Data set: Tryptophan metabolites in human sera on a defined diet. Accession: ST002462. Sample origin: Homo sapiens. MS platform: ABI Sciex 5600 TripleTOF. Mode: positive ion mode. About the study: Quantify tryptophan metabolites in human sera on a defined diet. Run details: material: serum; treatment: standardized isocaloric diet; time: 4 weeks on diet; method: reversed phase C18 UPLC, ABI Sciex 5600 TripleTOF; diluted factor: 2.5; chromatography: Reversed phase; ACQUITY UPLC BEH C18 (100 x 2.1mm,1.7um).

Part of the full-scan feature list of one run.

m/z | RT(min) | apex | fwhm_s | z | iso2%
187.168 | 14.68 | 2.8e2 | 21 | - | -
429.312 | 14.68 | 2.8e2 | 23 | - | -
362.315 | 14.68 | 2.3e2 | 14 | - | -
180.119 | 14.68 | 2.1e2 | 14 | - | -
385.227 | 14.68 | 1.9e2 | 14 | - | -
104.115 | 14.72 | 6.6e2 | 23 | - | -
97.072 | 14.72 | 4.2e2 | 25 | - | -
55.045 | 14.72 | 3.9e2 | 37 | - | -
99.088 | 14.72 | 3.5e2 | 18 | - | -
192.156 | 14.76 | 1.1e3 | 16 | - | -
448.404 | 14.76 | 5.6e2 | 28 | - | -
348.294 | 14.76 | 4.5e2 | 21 | - | -
429.386 | 14.76 | 4.0e2 | 21 | - | -
359.338 | 14.76 | 3.7e2 | 23 | - | -
217.129 | 14.76 | 3.5e2 | 46 | - | -
240.260 | 14.76 | 3.1e2 | 23 | - | -
203.201 | 14.76 | 2.5e2 | 14 | - | -
431.836 | 14.76 | 2.5e2 | 14 | - | -
433.383 | 14.76 | 2.3e2 | 23 | - | -
411.315 | 14.76 | 2.1e2 | 18 | - | -
170.171 | 14.80 | 1.3e3 | 9 | - | -
147.131 | 14.80 | 1.1e3 | 7 | - | -
153.142 | 14.80 | 7.7e2 | 9 | - | -
85.071 | 14.80 | 6.9e2 | 25 | - | -
311.218 | 14.80 | 3.6e2 | 34 | - | -
420.340 | 14.80 | 3.2e2 | 18 | - | -
428.857 | 14.80 | 2.9e2 | 14 | - | -
173.097 | 14.80 | 2.2e2 | 55 | - | -
69.049 | 14.80 | 2.0e2 | 16 | - | -
115.106 | 14.80 | 1.2e2 | 16 | - | -
280.221 | 14.84 | 1.1e3 | 14 | - | -
336.320 | 14.84 | 7.2e2 | 14 | 2 | -
409.316 | 14.84 | 7.0e2 | 14 | - | -
225.211 | 14.84 | 6.5e2 | 7 | - | -
241.207 | 14.84 | 5.3e2 | 7 | - | -
491.325 | 14.84 | 4.0e2 | 9 | - | -
387.299 | 14.84 | 3.1e2 | 23 | - | -
399.369 | 14.84 | 2.7e2 | 25 | - | -
459.309 | 14.84 | 2.6e2 | 16 | - | -
251.229 | 14.87 | 9.5e2 | 14 | - | -
178.140 | 14.87 | 9.3e2 | 14 | - | -
494.423 | 14.87 | 8.1e2 | 18 | - | -
133.113 | 14.87 | 8.1e2 | 23 | - | -
156.153 | 14.87 | 7.9e2 | 7 | - | -
151.126 | 14.87 | 7.8e2 | 9 | - | -
131.098 | 14.87 | 7.3e2 | 11 | - | -
139.124 | 14.87 | 7.2e2 | 14 | - | -
324.328 | 14.87 | 6.8e2 | 23 | 1 | -
493.401 | 14.87 | 6.3e2 | 11 | - | -
124.098 | 14.87 | 5.7e2 | 14 | - | -
347.304 | 14.87 | 4.6e2 | 16 | - | -
365.311 | 14.87 | 4.0e2 | 16 | - | -
357.345 | 14.87 | 2.2e2 | 69 | - | -
61.044 | 14.87 | 2.1e2 | 28 | - | -
329.284 | 14.87 | 1.8e2 | 11 | - | -
185.194 | 14.91 | 1.2e3 | 16 | - | -
385.304 | 14.91 | 5.6e2 | 7 | - | -
137.145 | 14.91 | 5.5e2 | 25 | - | -
298.166 | 14.91 | 5.2e2 | 14 | - | -
81.024 | 14.91 | 4.3e2 | 18 | - | -
410.253 | 14.91 | 2.9e2 | 14 | - | -
94.033 | 14.91 | 2.8e2 | 25 | - | -
283.258 | 14.95 | 4.9e2 | 14 | - | -
327.289 | 14.95 | 2.4e2 | 18 | - | -
384.338 | 14.95 | 2.0e2 | 16 | - | -
119.096 | 14.99 | 1.3e3 | 12 | - | -
123.128 | 14.99 | 1.2e3 | 16 | - | -
296.292 | 14.99 | 1.1e3 | 14 | - | -
147.131 | 14.99 | 1.1e3 | 9 | - | -
77.044 | 14.99 | 1.1e3 | 9 | - | -
114.101 | 14.99 | 8.7e2 | 23 | - | -
127.124 | 14.99 | 7.1e2 | 14 | - | -
83.092 | 14.99 | 4.9e2 | 16 | - | -
128.119 | 14.99 | 4.5e2 | 25 | - | -
123.092 | 14.99 | 2.8e2 | 32 | - | -
83.055 | 14.99 | 2.7e2 | 23 | - | -
141.140 | 15.03 | 3.1e2 | 25 | - | -
377.374 | 15.03 | 3.1e2 | 32 | - | -
411.257 | 15.03 | 1.1e2 | 18 | - | -
463.399 | 15.07 | 7.5e2 | 16 | - | -
452.369 | 15.07 | 6.8e2 | 14 | - | -
459.305 | 15.07 | 5.3e2 | 16 | - | -
405.386 | 15.07 | 3.9e2 | 7 | - | -
465.416 | 15.07 | 3.7e2 | 16 | - | -
323.295 | 15.07 | 3.4e2 | 28 | - | -
481.294 | 15.07 | 2.6e2 | 30 | - | -
429.306 | 15.07 | 2.4e2 | 18 | - | -
387.409 | 15.07 | 2.3e2 | 9 | - | -
445.387 | 15.07 | 2.3e2 | 18 | - | -
253.244 | 15.07 | 2.1e2 | 21 | - | -
421.378 | 15.07 | 1.8e2 | 11 | - | -
371.364 | 15.07 | 1.3e2 | 25 | - | -
341.308 | 15.07 | 1.3e2 | 9 | - | -
269.277 | 15.07 | 1.2e2 | 11 | - | -
293.242 | 15.07 | 1.2e2 | 23 | - | -
139.125 | 15.10 | 1.3e3 | 11 | - | -
121.112 | 15.10 | 1.2e3 | 11 | - | -
341.345 | 15.10 | 6.8e2 | 9 | - | -
482.876 | 15.10 | 5.5e2 | 14 | - | -
485.374 | 15.10 | 4.7e2 | 21 | - | -
479.896 | 15.10 | 4.2e2 | 16 | 2 | -
451.360 | 15.10 | 3.9e2 | 18 | - | -
362.312 | 15.10 | 3.5e2 | 11 | - | -
365.313 | 15.10 | 3.0e2 | 14 | - | -
359.358 | 15.10 | 2.6e2 | 11 | - | -
384.370 | 15.10 | 2.6e2 | 21 | - | -
433.350 | 15.10 | 2.3e2 | 16 | - | -
420.370 | 15.10 | 2.2e2 | 25 | - | -
471.884 | 15.10 | 2.2e2 | 11 | - | -
443.397 | 15.10 | 2.0e2 | 18 | - | -
381.346 | 15.10 | 2.0e2 | 28 | - | -
280.195 | 15.10 | 1.5e2 | 14 | - | -
407.291 | 15.14 | 1.1e3 | 11 | 1 | -
367.338 | 15.14 | 4.9e2 | 14 | - | -
195.122 | 15.14 | 3.8e2 | 14 | - | -
236.192 | 15.14 | 3.3e2 | 21 | - | -
431.442 | 15.14 | 2.4e2 | 18 | - | -
386.310 | 15.14 | 2.1e2 | 23 | - | -
477.416 | 15.14 | 1.6e2 | 9 | - | -
95.093 | 15.18 | 1.2e3 | 11 | - | -
158.133 | 15.18 | 1.1e3 | 14 | - | -
460.359 | 15.18 | 9.1e2 | 11 | 2 | -
124.098 | 15.18 | 7.4e2 | 11 | - | -
67.033 | 15.18 | 6.9e2 | 9 | - | -
449.367 | 15.18 | 3.6e2 | 21 | - | -
457.880 | 15.18 | 3.3e2 | 21 | - | -
126.972 | 15.18 | 2.0e2 | 32 | - | -
90.514 | 15.18 | 1.4e2 | 28 | - | -
143.972 | 15.18 | 1.3e2 | 23 | - | -
383.331 | 15.22 | 5.5e2 | 34 | - | -
328.229 | 15.22 | 3.3e2 | 9 | - | -
361.315 | 15.22 | 2.7e2 | 18 | - | -
429.388 | 15.22 | 2.0e2 | 21 | - | -
327.268 | 15.22 | 1.3e2 | 18 | - | -
242.312 | 15.22 | 1.0e2 | 21 | - | -
297.200 | 15.22 | 8.8e1 | 23 | - | -
137.108 | 15.26 | 1.2e3 | 7 | - | -
119.096 | 15.26 | 9.4e2 | 7 | - | -
127.123 | 15.26 | 6.3e2 | 7 | - | -
331.305 | 15.26 | 5.4e2 | 16 | - | -
83.091 | 15.26 | 5.2e2 | 12 | - | -
256.258 | 15.26 | 2.1e2 | 28 | - | -
438.375 | 15.26 | 2.0e2 | 18 | - | -
355.150 | 15.26 | 1.1e2 | 23 | - | -
309.368 | 15.33 | 1.3e3 | 14 | - | -
416.367 | 15.33 | 1.2e3 | 11 | 1 | -
227.226 | 15.33 | 1.1e3 | 14 | - | -
275.305 | 15.33 | 7.6e2 | 11 | - | -
321.278 | 15.33 | 6.5e2 | 11 | - | -
191.200 | 15.33 | 5.9e2 | 9 | - | -
174.650 | 15.33 | 5.6e2 | 14 | - | -
108.090 | 15.33 | 4.9e2 | 44 | - | -
249.212 | 15.33 | 2.8e2 | 25 | - | -
439.398 | 15.33 | 2.8e2 | 14 | - | -
394.313 | 15.33 | 2.1e2 | 18 | - | -
478.388 | 15.33 | 1.8e2 | 28 | - | -
315.212 | 15.37 | 1.3e3 | 11 | - | -
117.080 | 15.37 | 3.8e2 | 11 | - | -
355.327 | 15.37 | 3.7e2 | 7 | - | -
221.177 | 15.37 | 2.9e2 | 11 | - | -
396.395 | 15.37 | 2.4e2 | 12 | - | -
220.202 | 15.37 | 2.2e2 | 11 | - | -
84.003 | 15.37 | 1.3e2 | 51 | - | -
367.327 | 15.41 | 9.0e2 | 7 | - | -
313.364 | 15.41 | 8.8e2 | 11 | - | -
436.369 | 15.41 | 2.7e2 | 16 | - | -
309.240 | 15.45 | 1.4e3 | 11 | 1 | -
277.247 | 15.53 | 6.8e2 | 16 | - | -
293.283 | 15.53 | 2.9e2 | 18 | - | -
371.146 | 15.53 | 1.2e2 | 16 | - | -
212.225 | 15.53 | 1.2e2 | 14 | - | -
68.016 | 15.56 | 1.1e3 | 23 | - | -
67.034 | 15.56 | 8.0e2 | 30 | - | -
52.021 | 15.56 | 5.0e2 | 30 | - | -
53.016 | 15.56 | 4.7e2 | 30 | - | -
80.055 | 15.56 | 4.4e2 | 21 | - | -
336.819 | 15.56 | 1.6e2 | 14 | - | -
136.075 | 15.56 | 1.4e2 | 18 | - | -
282.310 | 15.56 | 1.4e2 | 14 | - | -
122.107 | 15.60 | 1.2e3 | 25 | - | -
400.323 | 15.60 | 1.2e3 | 9 | - | -
186.176 | 15.60 | 1.1e3 | 14 | - | -
191.200 | 15.60 | 1.0e3 | 18 | 1 | -
135.129 | 15.60 | 9.2e2 | 18 | - | -
430.375 | 15.60 | 8.3e2 | 25 | - | -
278.279 | 15.60 | 8.2e2 | 12 | - | -
435.324 | 15.60 | 8.2e2 | 21 | - | -
299.292 | 15.60 | 7.0e2 | 23 | - | -
123.127 | 15.60 | 6.8e2 | 18 | - | -
461.384 | 15.60 | 6.7e2 | 21 | - | -
217.128 | 15.60 | 6.7e2 | 9 | - | -
379.328 | 15.60 | 6.6e2 | 16 | - | -
219.199 | 15.60 | 6.5e2 | 14 | - | -
477.449 | 15.60 | 6.3e2 | 21 | - | -
98.969 | 15.60 | 6.0e2 | 9 | - | -
468.447 | 15.60 | 6.0e2 | 9 | - | -
239.115 | 15.60 | 5.4e2 | 9 | - | -
207.197 | 15.60 | 5.4e2 | 16 | - | -
136.127 | 15.60 | 4.8e2 | 7 | - | -
186.077 | 15.60 | 4.8e2 | 14 | - | -
167.088 | 15.60 | 4.5e2 | 14 | - | -
219.235 | 15.60 | 4.1e2 | 16 | - | -
444.389 | 15.60 | 4.0e2 | 12 | - | -
445.381 | 15.60 | 3.7e2 | 28 | - | -
211.192 | 15.60 | 3.7e2 | 12 | - | -
193.180 | 15.60 | 3.3e2 | 23 | - | -
337.211 | 15.60 | 3.2e2 | 25 | - | -
336.221 | 15.60 | 3.2e2 | 21 | - | -
336.168 | 15.60 | 3.2e2 | 21 | - | -
181.214 | 15.60 | 3.2e2 | 11 | - | -
153.107 | 15.60 | 3.1e2 | 11 | - | -
91.061 | 15.60 | 3.0e2 | 12 | - | -
178.183 | 15.60 | 2.9e2 | 14 | - | -
341.134 | 15.60 | 2.8e2 | 51 | - | -
130.062 | 15.60 | 2.0e2 | 11 | - | -
255.726 | 15.60 | 1.6e2 | 21 | - | -
188.073 | 15.60 | 1.0e2 | 18 | - | -
163.164 | 15.64 | 1.3e3 | 16 | 1 | -
153.142 | 15.64 | 1.3e3 | 18 | 1 | -
139.125 | 15.64 | 9.2e2 | 18 | 1 | -
114.101 | 15.64 | 8.1e2 | 18 | - | -
223.230 | 15.64 | 7.9e2 | 18 | - | -
81.076 | 15.64 | 5.4e2 | 11 | - | -
121.112 | 15.64 | 4.9e2 | 16 | - | -
109.110 | 15.64 | 4.8e2 | 21 | - | -
97.073 | 15.64 | 3.0e2 | 18 | - | -
97.109 | 15.64 | 2.4e2 | 16 | - | -
99.089 | 15.64 | 1.7e2 | 16 | - | -
467.357 | 15.68 | 1.3e3 | 11 | 1 | -
129.103 | 15.68 | 1.3e3 | 16 | - | -
141.177 | 15.68 | 1.1e3 | 14 | - | -
199.227 | 15.68 | 1.1e3 | 18 | 1 | -
177.182 | 15.68 | 1.1e3 | 18 | - | -
395.262 | 15.68 | 1.0e3 | 23 | 1 | -
149.147 | 15.68 | 9.7e2 | 18 | - | -
282.403 | 15.68 | 8.7e2 | 18 | - | -
264.448 | 15.68 | 6.9e2 | 14 | - | -
115.085 | 15.68 | 6.7e2 | 18 | - | -
409.344 | 15.68 | 6.7e2 | 14 | - | -
236.189 | 15.68 | 6.6e2 | 14 | - | -
85.108 | 15.68 | 6.1e2 | 16 | - | -
99.125 | 15.68 | 6.1e2 | 18 | - | -
169.213 | 15.68 | 5.6e2 | 16 | - | -
125.107 | 15.68 | 5.6e2 | 21 | - | -
417.382 | 15.68 | 4.6e2 | 14 | - | -
205.217 | 15.68 | 4.5e2 | 18 | - | -
111.090 | 15.68 | 3.3e2 | 18 | - | -
469.386 | 15.68 | 3.3e2 | 25 | - | -
435.401 | 15.68 | 3.1e2 | 32 | - | -
111.126 | 15.68 | 3.1e2 | 25 | - | -
423.396 | 15.68 | 3.0e2 | 16 | - | -
495.461 | 15.68 | 3.0e2 | 25 | - | -
359.340 | 15.68 | 2.8e2 | 18 | - | -
381.321 | 15.68 | 2.8e2 | 14 | - | -
496.399 | 15.68 | 2.7e2 | 41 | - | -
491.341 | 15.68 | 2.6e2 | 9 | - | -
437.256 | 15.68 | 2.6e2 | 21 | - | -
347.303 | 15.68 | 2.6e2 | 18 | - | -
266.205 | 15.68 | 2.5e2 | 12 | - | -
222.170 | 15.68 | 2.3e2 | 30 | - | -
459.365 | 15.68 | 2.1e2 | 14 | - | -
339.339 | 15.68 | 1.8e2 | 11 | - | -
275.197 | 15.68 | 1.7e2 | 51 | - | -
139.161 | 15.68 | 1.2e2 | 11 | - | -
198.171 | 15.68 | 9.5e1 | 21 | - | -
451.220 | 15.72 | 1.3e3 | 14 | 1 | -
441.351 | 15.72 | 1.1e3 | 57 | 1 | -
447.402 | 15.72 | 1.1e3 | 11 | 1 | -
113.142 | 15.72 | 1.1e3 | 18 | - | -
327.266 | 15.72 | 1.0e3 | 18 | 1 | -
127.160 | 15.72 | 1.0e3 | 16 | - | -
395.264 | 15.72 | 1.0e3 | 16 | 1 | -
324.328 | 15.72 | 9.5e2 | 14 | 1 | -
489.417 | 15.72 | 9.3e2 | 28 | 1 | -
335.165 | 15.72 | 9.2e2 | 60 | - | -
419.366 | 15.72 | 9.2e2 | 28 | 1 | -
297.313 | 15.72 | 9.0e2 | 30 | 1 | -
155.195 | 15.72 | 8.9e2 | 16 | - | -
401.341 | 15.72 | 8.1e2 | 9 | - | -
463.398 | 15.72 | 7.7e2 | 16 | - | -
151.162 | 15.72 | 6.9e2 | 18 | - | -
449.416 | 15.72 | 6.5e2 | 23 | - | -
346.301 | 15.72 | 5.5e2 | 14 | - | -
137.145 | 15.72 | 5.3e2 | 18 | - | -
411.298 | 15.72 | 5.2e2 | 11 | - | -
165.180 | 15.72 | 5.1e2 | 18 | - | -
282.284 | 15.72 | 5.1e2 | 11 | - | -
373.319 | 15.72 | 4.9e2 | 16 | - | -
223.266 | 15.72 | 4.8e2 | 16 | - | -
337.315 | 15.72 | 4.7e2 | 16 | - | -
417.292 | 15.72 | 4.6e2 | 21 | - | -
257.204 | 15.72 | 4.3e2 | 14 | - | -
291.303 | 15.72 | 3.6e2 | 16 | - | -
367.260 | 15.72 | 3.3e2 | 18 | - | -
497.408 | 15.72 | 3.3e2 | 7 | - | -
375.333 | 15.72 | 3.3e2 | 21 | - | -
481.413 | 15.72 | 3.2e2 | 25 | - | -
409.418 | 15.72 | 3.1e2 | 14 | - | -
475.435 | 15.72 | 3.0e2 | 14 | - | -
391.404 | 15.72 | 3.0e2 | 21 | - | -
433.382 | 15.72 | 3.0e2 | 25 | - | -
389.387 | 15.72 | 2.6e2 | 14 | - | -
467.429 | 15.72 | 2.6e2 | 28 | - | -
384.251 | 15.72 | 2.5e2 | 16 | - | -
362.280 | 15.72 | 2.1e2 | 16 | - | -
179.198 | 15.72 | 2.1e2 | 41 | - | -
125.144 | 15.72 | 1.7e2 | 18 | - | -
343.216 | 15.72 | 1.6e2 | 14 | - | -
83.092 | 15.72 | 1.4e2 | 14 | - | -
193.215 | 15.72 | 1.3e2 | 9 | - | -
262.183 | 15.72 | 1.2e2 | 34 | - | -
451.434 | 15.76 | 9.6e2 | 14 | 1 | -
321.248 | 15.76 | 9.2e2 | 18 | 1 | -
415.407 | 15.76 | 5.1e2 | 14 | - | -
383.339 | 15.76 | 4.9e2 | 34 | - | -
223.194 | 15.76 | 4.7e2 | 9 | - | -
431.405 | 15.76 | 4.4e2 | 30 | 1 | -
459.306 | 15.76 | 4.2e2 | 11 | - | -
323.293 | 15.76 | 3.4e2 | 28 | - | -
336.217 | 15.76 | 3.4e2 | 23 | - | -
365.365 | 15.76 | 3.1e2 | 44 | - | -
225.209 | 15.76 | 3.1e2 | 14 | - | -
335.298 | 15.76 | 3.0e2 | 14 | - | -
477.375 | 15.76 | 3.0e2 | 30 | - | -
295.261 | 15.76 | 2.9e2 | 16 | - | -
385.233 | 15.76 | 2.7e2 | 16 | - | -
354.228 | 15.76 | 2.6e2 | 28 | - | -
270.275 | 15.76 | 2.5e2 | 25 | - | -
441.294 | 15.76 | 2.5e2 | 21 | - | -
275.194 | 15.76 | 2.4e2 | 25 | - | -
280.195 | 15.76 | 2.3e2 | 28 | - | -
189.183 | 15.76 | 2.2e2 | 28 | - | -
224.232 | 15.76 | 2.1e2 | 14 | - | -
342.346 | 15.76 | 1.9e2 | 9 | - | -
462.394 | 15.76 | 1.6e2 | 16 | - | -
357.847 | 15.76 | 1.6e2 | 21 | - | -
319.265 | 15.76 | 1.5e2 | 23 | - | -
295.188 | 15.76 | 1.5e2 | 28 | - | -
169.174 | 15.76 | 1.1e2 | 14 | - | -
319.335 | 15.79 | 9.1e2 | 7 | - | -
393.134 | 15.79 | 5.0e2 | 14 | - | -
351.291 | 15.79 | 2.7e2 | 21 | - | -
395.375 | 15.79 | 1.5e2 | 16 | - | -
471.189 | 15.83 | 1.2e3 | 11 | 1 | -
307.296 | 15.83 | 3.3e2 | 23 | - | -
345.323 | 15.83 | 2.3e2 | 25 | - | -
393.257 | 15.83 | 2.1e2 | 46 | - | -
446.388 | 15.83 | 1.2e2 | 25 | - | -
297.275 | 15.87 | 1.3e3 | 9 | - | -
407.392 | 15.87 | 4.9e2 | 25 | - | -
337.274 | 15.87 | 3.5e2 | 32 | - | -
468.443 | 15.87 | 2.9e2 | 23 | - | -
495.454 | 15.87 | 2.8e2 | 14 | - | -
387.343 | 15.87 | 2.2e2 | 18 | - | -
425.415 | 15.87 | 2.0e2 | 16 | - | -
487.402 | 15.91 | 6.0e2 | 39 | - | -
367.343 | 15.91 | 4.9e2 | 28 | 1 | -
323.264 | 15.91 | 2.0e2 | 23 | - | -
355.152 | 15.91 | 1.7e2 | 12 | - | -
208.153 | 15.95 | 7.9e2 | 7 | - | -
382.271 | 15.95 | 5.0e2 | 11 | - | -
489.380 | 15.95 | 4.2e2 | 23 | - | -
403.334 | 15.95 | 3.7e2 | 12 | - | -
397.273 | 15.95 | 3.7e2 | 23 | - | -
235.231 | 15.95 | 3.4e2 | 7 | - | -
253.244 | 15.95 | 2.7e2 | 23 | - | -
457.290 | 15.95 | 2.0e2 | 37 | - | -
185.135 | 15.95 | 1.8e2 | 25 | - | -
407.329 | 15.95 | 1.4e2 | 25 | - | -
273.198 | 15.95 | 1.4e2 | 11 | - | -
389.349 | 15.95 | 1.3e2 | 28 | - | -
249.286 | 15.95 | 1.3e2 | 11 | - | -
425.268 | 15.95 | 1.2e2 | 41 | - | -
352.331 | 15.95 | 1.1e2 | 14 | - | -
293.170 | 15.95 | 7.8e1 | 18 | - | -
423.303 | 15.99 | 1.0e3 | 16 | - | -
499.470 | 15.99 | 5.1e2 | 12 | - | -
425.299 | 15.99 | 4.7e2 | 16 | 1 | -
397.277 | 15.99 | 3.1e2 | 21 | - | -
463.437 | 15.99 | 2.7e2 | 44 | - | -
384.264 | 15.99 | 2.3e2 | 16 | - | -
279.412 | 15.99 | 2.0e2 | 21 | - | -
311.182 | 15.99 | 1.8e2 | 34 | - | -
477.371 | 15.99 | 1.6e2 | 41 | - | -
464.400 | 15.99 | 1.5e2 | 25 | - | -
471.404 | 15.99 | 1.4e2 | 16 | - | -
309.168 | 15.99 | 1.3e2 | 34 | - | -
398.809 | 15.99 | 8.7e1 | 21 | - | -
435.324 | 16.02 | 1.4e3 | 9 | - | -
349.226 | 16.02 | 2.8e2 | 44 | - | -
477.455 | 16.02 | 2.5e2 | 32 | - | -
333.318 | 16.02 | 2.3e2 | 23 | - | -
421.378 | 16.02 | 2.2e2 | 21 | - | -
293.242 | 16.02 | 2.0e2 | 39 | - | -
423.434 | 16.02 | 1.6e2 | 16 | - | -
481.309 | 16.02 | 1.3e2 | 18 | - | -
365.178 | 16.02 | 1.2e2 | 16 | - | -
302.177 | 16.02 | 1.0e2 | 14 | - | -
302.280 | 16.06 | 1.2e3 | 16 | 1 | -
245.253 | 16.06 | 9.7e2 | 25 | - | -
